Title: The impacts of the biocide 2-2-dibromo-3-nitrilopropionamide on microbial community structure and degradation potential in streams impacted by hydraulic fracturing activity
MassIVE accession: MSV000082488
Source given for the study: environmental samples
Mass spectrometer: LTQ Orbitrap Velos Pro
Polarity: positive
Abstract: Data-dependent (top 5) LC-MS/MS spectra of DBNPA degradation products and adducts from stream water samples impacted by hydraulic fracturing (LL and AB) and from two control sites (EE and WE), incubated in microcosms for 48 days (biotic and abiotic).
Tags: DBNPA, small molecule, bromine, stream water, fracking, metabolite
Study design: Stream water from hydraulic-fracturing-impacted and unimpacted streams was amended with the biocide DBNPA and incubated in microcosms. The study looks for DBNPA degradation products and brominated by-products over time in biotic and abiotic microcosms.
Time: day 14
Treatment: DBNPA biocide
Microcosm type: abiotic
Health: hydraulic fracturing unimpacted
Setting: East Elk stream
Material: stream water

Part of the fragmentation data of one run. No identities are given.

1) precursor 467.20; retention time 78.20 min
	355.080 = 100
	467.206 = 87
	311.090 = 41
	198.965 = 12
	242.955 = 12
	449.313 = 2

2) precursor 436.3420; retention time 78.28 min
	336.228 = 100
	337.232 = 54
	226.192 = 50
	417.323 = 31
	418.326 = 22
	209.165 = 21
	436.336 = 18
	210.149 = 18
	418.109 = 17
	227.195 = 14
	391.062 = 9
	410.049 = 8
	392.037 = 6
	210.168 = 5
	418.041 = 5
	335.245 = 5
	211.153 = 4
	417.106 = 4
	228.160 = 3
	326.281 = 3
	368.187 = 3
	390.059 = 3
	309.254 = 2
	182.154 = 2

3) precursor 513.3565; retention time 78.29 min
	467.077 = 100
	401.073 = 47
	468.033 = 17
	445.096 = 16
	288.948 = 11
	445.984 = 10
	466.867 = 9
	444.861 = 8
	495.081 = 5
	444.887 = 5
	390.059 = 5
	254.899 = 4
	441.086 = 3
	466.936 = 3
	469.010 = 3
	477.186 = 3
	513.356 = 2
	445.220 = 2
	485.087 = 2
	376.894 = 2
	467.357 = 2
	468.359 = 2
	444.931 = 2

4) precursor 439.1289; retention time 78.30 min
	303.154 = 100
	371.142 = 18
	231.170 = 14
	367.145 = 6
	198.957 = 4

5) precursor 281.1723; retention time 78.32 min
	213.011 = 100
	237.182 = 72
	209.188 = 32
	234.902 = 25
	234.890 = 11
	265.020 = 10
	252.911 = 9
	212.908 = 8
	263.162 = 7
	212.985 = 7
	220.924 = 5
	249.119 = 5
	220.043 = 5
	128.156 = 5
	225.090 = 4
	104.936 = 4
	237.020 = 4
	88.042 = 4
	80.037 = 4
	80.894 = 4

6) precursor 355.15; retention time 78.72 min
	355.153 = 100
	142.939 = 19
	337.212 = 13
	287.196 = 9
	287.110 = 4
	287.159 = 3
	275.195 = 2
	286.870 = 2
	285.105 = 2
	286.108 = 2
	313.292 = 1
	331.303 = 1
	311.090 = 1
	266.999 = 1
	286.906 = 1
	210.149 = 1
	314.296 = 1
	332.305 = 1
	338.216 = 1
	219.123 = 1
	217.117 = 1

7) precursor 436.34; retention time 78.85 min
	336.228 = 100
	337.232 = 61
	226.192 = 53
	417.323 = 29
	418.326 = 27
	209.165 = 21
	210.149 = 20
	227.195 = 20
	418.110 = 16
	410.049 = 13
	436.337 = 12
	391.062 = 9
	392.038 = 8
	210.168 = 7
	211.152 = 6
	367.906 = 5
	335.244 = 5
	228.160 = 4
	368.187 = 4
	326.281 = 3
	309.254 = 3

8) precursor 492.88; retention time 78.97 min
	424.897 = 100
	356.910 = 20
	288.922 = 14
	425.135 = 13

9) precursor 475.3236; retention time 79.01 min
	475.326 = 100
	407.185 = 13
	457.316 = 1
	428.977 = 1

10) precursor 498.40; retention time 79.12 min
	430.914 = 100
	362.927 = 77
	226.952 = 31
	158.964 = 3
	430.869 = 2

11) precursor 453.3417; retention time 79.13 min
	435.333 = 100
	436.337 = 35
	209.165 = 32
	336.228 = 21
	453.344 = 12
	226.192 = 10
	210.149 = 6
	417.323 = 5
	337.232 = 3
	210.169 = 2
	326.280 = 2
	343.307 = 2

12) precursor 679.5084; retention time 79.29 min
	661.503 = 100
	679.513 = 88
	435.334 = 19
	452.361 = 8
	336.229 = 8
	643.492 = 6
	562.397 = 5
	436.318 = 5
	453.345 = 4
	662.507 = 4
	326.281 = 4
	209.165 = 3
	569.476 = 3
	552.449 = 2
	544.163 = 2
